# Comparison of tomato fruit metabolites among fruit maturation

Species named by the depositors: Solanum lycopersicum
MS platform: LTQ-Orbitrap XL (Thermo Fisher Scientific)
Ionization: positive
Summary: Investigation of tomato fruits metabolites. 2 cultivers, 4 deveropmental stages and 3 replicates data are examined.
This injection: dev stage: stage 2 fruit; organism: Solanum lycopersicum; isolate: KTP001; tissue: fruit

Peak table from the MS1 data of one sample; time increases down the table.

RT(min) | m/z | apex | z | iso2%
14.92 | 199.096 | 3.5e5 | 1 | -
14.95 | 420.223 | 8.9e5 | 1 | -
14.95 | 490.228 | 8.6e5 | 1 | 3
14.95 | 258.170 | 7.1e5 | 1 | -
14.95 | 473.202 | 5.1e5 | 1 | -
14.95 | 225.148 | 4.1e5 | 1 | -
14.95 | 455.191 | 2.8e5 | 1 | -
15.01 | 189.127 | 8.5e5 | 1 | -
15.10 | 102.091 | 1.4e6 | - | -
15.17 | 102.091 | 1.4e6 | - | -
15.20 | 194.081 | 3.0e5 | - | -
15.35 | 268.202 | 9.5e5 | 1 | -
15.63 | 102.091 | 1.4e6 | - | -
15.94 | 158.003 | 3.0e5 | - | -
15.97 | 102.091 | 1.3e6 | - | -
16.12 | 268.202 | 2.1e6 | 1 | 2
16.46 | 102.091 | 1.4e6 | - | -
16.49 | 171.149 | 3.9e5 | - | -
16.55 | 102.091 | 1.4e6 | - | -
16.60 | 695.365 | 2.0e6 | 1 | 9
16.63 | 743.203 | 1.1e6 | 1 | 9
16.84 | 102.091 | 1.4e6 | - | -
16.87 | 400.244 | 8.5e5 | 1 | -
16.93 | 538.228 | 4.9e5 | 1 | 6
16.96 | 102.091 | 1.3e6 | - | -
17.06 | 102.091 | 1.3e6 | - | -
17.22 | 102.091 | 1.4e6 | - | -
17.25 | 102.091 | 1.3e6 | - | -
17.60 | 611.161 | 1.4e6 | 1 | 5
17.60 | 171.149 | 4.7e5 | - | -
17.63 | 194.081 | 2.9e5 | - | -
17.81 | 102.091 | 1.2e6 | - | -
17.88 | 102.091 | 1.4e6 | - | -
17.97 | 476.192 | 2.6e5 | 1 | -
18.25 | 102.091 | 1.4e6 | - | -
18.78 | 102.091 | 1.4e6 | - | -
19.01 | 102.091 | 1.3e6 | - | -
19.04 | 814.459 | 2.6e5 | 1 | 11
19.07 | 102.091 | 1.4e6 | - | -
19.35 | 503.191 | 2.9e5 | 1 | 4
19.35 | 538.228 | 2.6e5 | 1 | -
19.38 | 102.091 | 1.4e6 | - | -
19.48 | 499.123 | 4.2e5 | 1 | 4
19.54 | 102.091 | 1.3e6 | - | -
19.60 | 102.091 | 1.3e6 | - | -
19.60 | 130.050 | 3.3e5 | - | -
19.82 | 102.091 | 1.2e6 | - | -
19.92 | 236.184 | 4.8e5 | - | -
19.95 | 102.091 | 1.4e6 | - | -
20.04 | 841.350 | 7.4e5 | 1 | 12
20.07 | 102.091 | 1.3e6 | - | -
20.14 | 130.050 | 3.2e5 | - | -
20.48 | 102.091 | 1.3e6 | - | -
20.51 | 158.003 | 3.1e5 | - | -
20.63 | 102.091 | 1.3e6 | - | -
20.76 | 517.134 | 6.2e5 | 1 | -
20.76 | 499.123 | 4.0e5 | 1 | -
20.83 | 812.443 | 3.2e5 | 1 | 7
21.27 | 832.469 | 2.6e5 | 1 | 9
21.35 | 814.458 | 9.3e6 | 1 | 12
21.35 | 644.320 | 4.7e6 | 2 | -
21.35 | 295.102 | 3.8e6 | 1 | 2
21.35 | 652.405 | 2.1e6 | 1 | 7
21.35 | 457.155 | 1.8e6 | 1 | 2
21.35 | 325.113 | 1.7e6 | 1 | 2
21.35 | 1270.607 | 8.5e5 | 1 | 23
21.35 | 163.060 | 5.4e5 | 1 | -
21.35 | 145.050 | 3.8e5 | - | -
21.35 | 554.780 | 3.5e5 | 2 | -
21.35 | 436.856 | 2.9e5 | 3 | -
21.35 | 259.081 | 2.6e5 | - | -
21.40 | 457.207 | 6.6e5 | 1 | -
21.43 | 102.091 | 1.4e6 | - | -
21.55 | 594.400 | 2.0e6 | 1 | 6
21.55 | 534.291 | 7.3e5 | 2 | -
21.55 | 432.347 | 4.5e5 | 1 | -
21.79 | 102.091 | 1.3e6 | - | -
21.94 | 102.056 | 7.8e5 | - | -
21.99 | 594.400 | 2.1e6 | 1 | 8
21.99 | 432.347 | 9.0e5 | 1 | 3
21.99 | 325.113 | 7.2e5 | 1 | -
21.99 | 163.060 | 4.4e5 | 1 | -
22.01 | 918.505 | 1.4e7 | 1 | 15
22.01 | 102.168 | 4.7e5 | - | -
22.07 | 102.091 | 1.3e6 | - | -
22.14 | 102.091 | 1.4e6 | - | -
22.25 | 284.128 | 3.9e5 | 1 | -
22.28 | 610.395 | 3.6e5 | 1 | 8
22.32 | 102.091 | 1.3e6 | - | -
22.38 | 679.297 | 4.1e5 | 1 | 7
22.54 | 130.050 | 3.2e5 | - | -
22.66 | 102.091 | 1.3e6 | - | -
22.82 | 102.091 | 1.3e6 | - | -
23.00 | 652.405 | 2.7e6 | 1 | 7
23.00 | 295.102 | 9.7e5 | 1 | -
23.00 | 1108.554 | 8.5e5 | 1 | 21
23.00 | 563.294 | 6.7e5 | 2 | -
23.00 | 490.353 | 5.0e5 | 1 | -
23.00 | 457.155 | 3.5e5 | 1 | -
23.02 | 325.113 | 3.7e5 | 1 | -
23.07 | 679.297 | 3.6e6 | 1 | 8
23.21 | 102.091 | 1.3e6 | - | -
23.61 | 636.411 | 8.6e5 | 1 | 9
23.61 | 555.296 | 2.7e5 | 2 | -
23.64 | 295.102 | 3.5e5 | 1 | -
23.71 | 102.091 | 1.2e6 | - | -
23.77 | 102.091 | 1.4e6 | - | -
23.83 | 102.091 | 1.2e6 | - | -
23.83 | 194.081 | 2.6e5 | - | -
24.02 | 102.091 | 1.4e6 | - | -
24.43 | 102.091 | 1.3e6 | - | -
24.80 | 102.091 | 1.3e6 | - | -
24.93 | 102.091 | 1.3e6 | - | -
25.21 | 576.389 | 3.6e5 | 1 | 9
25.24 | 1032.538 | 2.8e5 | 1 | 25
25.27 | 171.149 | 4.3e5 | - | -
25.33 | 810.415 | 2.8e5 | 2 | -
25.37 | 102.091 | 1.4e6 | - | -
25.37 | 158.003 | 3.2e5 | - | -
25.43 | 102.091 | 1.4e6 | - | -
25.49 | 636.411 | 1.6e6 | 1 | 6
25.49 | 1092.559 | 5.4e5 | 1 | 19
25.49 | 295.102 | 5.1e5 | 1 | -
25.49 | 555.296 | 4.0e5 | 2 | -
25.49 | 474.358 | 3.3e5 | 1 | -
25.49 | 325.113 | 3.0e5 | 1 | -
25.82 | 102.091 | 1.3e6 | - | -
25.85 | 902.511 | 5.1e5 | 1 | 11
25.98 | 1034.553 | 4.9e6 | 1 | 19
25.98 | 526.293 | 2.6e6 | 2 | -
25.98 | 540.309 | 4.9e5 | 2 | -
25.98 | 114.951 | 3.1e5 | - | -
26.00 | 578.405 | 7.8e6 | 1 | 7
26.00 | 295.102 | 2.7e6 | 1 | 1
26.00 | 457.155 | 1.3e6 | 1 | 3
26.00 | 416.352 | 1.3e6 | 1 | 3
26.03 | 325.113 | 1.4e6 | 1 | 2
26.05 | 163.060 | 5.0e5 | 1 | -
26.07 | 1100.585 | 2.8e6 | 1 | 19
26.07 | 1101.087 | 5.3e5 | 1 | -
26.07 | 1074.061 | 3.6e5 | 2 | -
26.07 | 1066.050 | 2.9e5 | 1 | -
26.10 | 1065.547 | 8.0e6 | 1 | 18
26.10 | 741.442 | 2.1e6 | 1 | 10
26.10 | 579.389 | 9.3e5 | 1 | 7
26.10 | 118.395 | 5.3e5 | - | -
26.10 | 118.506 | 2.9e5 | - | -
26.13 | 902.511 | 5.4e5 | - | -
26.18 | 102.091 | 1.3e6 | - | -
26.42 | 102.091 | 1.3e6 | - | -
26.73 | 807.345 | 4.3e5 | 1 | 10
26.82 | 102.091 | 1.3e6 | - | -
26.98 | 102.091 | 1.1e6 | - | -
27.17 | 645.292 | 3.5e5 | 1 | 8
27.17 | 807.345 | 3.5e5 | 1 | 10
27.20 | 102.091 | 1.3e6 | - | -
27.24 | 130.050 | 3.3e5 | - | -
27.45 | 102.091 | 1.2e6 | - | -
27.61 | 273.076 | 8.8e6 | 1 | 1
27.66 | 102.091 | 1.2e6 | - | -
27.71 | 102.091 | 1.3e6 | - | -
28.20 | 102.091 | 1.3e6 | - | -
28.61 | 102.091 | 1.3e6 | - | -
28.71 | 130.050 | 3.1e5 | - | -
28.93 | 102.091 | 1.1e6 | - | -
28.99 | 102.091 | 1.3e6 | - | -
29.12 | 158.003 | 2.8e5 | - | -
29.28 | 102.091 | 1.0e6 | - | -
29.44 | 102.091 | 1.3e6 | - | -
29.63 | 244.191 | 4.3e5 | 1 | -
29.63 | 226.180 | 3.5e5 | 1 | -
29.76 | 102.091 | 1.3e6 | - | -
30.01 | 102.091 | 1.1e6 | - | -
30.04 | 102.091 | 1.2e6 | - | -
30.17 | 249.206 | 1.4e6 | 1 | -
30.17 | 294.264 | 2.6e5 | - | -
30.36 | 102.091 | 1.2e6 | - | -
30.42 | 102.091 | 1.1e6 | - | -
30.74 | 102.091 | 1.2e6 | - | -
30.90 | 102.091 | 1.2e6 | - | -
31.12 | 645.292 | 5.9e5 | 1 | 8
31.24 | 102.091 | 1.1e6 | - | -
31.43 | 102.091 | 1.3e6 | - | -
31.46 | 810.415 | 3.0e5 | 2 | -
31.69 | 102.091 | 1.4e6 | - | -
31.69 | 130.050 | 3.4e5 | - | -
31.69 | 194.081 | 3.0e5 | - | -
31.84 | 102.091 | 1.2e6 | - | -
31.91 | 158.003 | 3.2e5 | 1 | -
32.06 | 102.091 | 1.2e6 | - | -
32.22 | 102.091 | 1.2e6 | - | -
32.60 | 102.091 | 1.1e6 | - | -
32.73 | 102.091 | 1.2e6 | - | -
32.82 | 102.091 | 1.3e6 | - | -
32.91 | 228.196 | 1.0e6 | 1 | -
33.09 | 102.091 | 1.2e6 | 1 | -
33.15 | 102.091 | 1.3e6 | - | -
33.31 | 102.091 | 1.3e6 | - | -
34.04 | 102.091 | 1.1e6 | - | -
34.10 | 102.091 | 1.3e6 | - | -
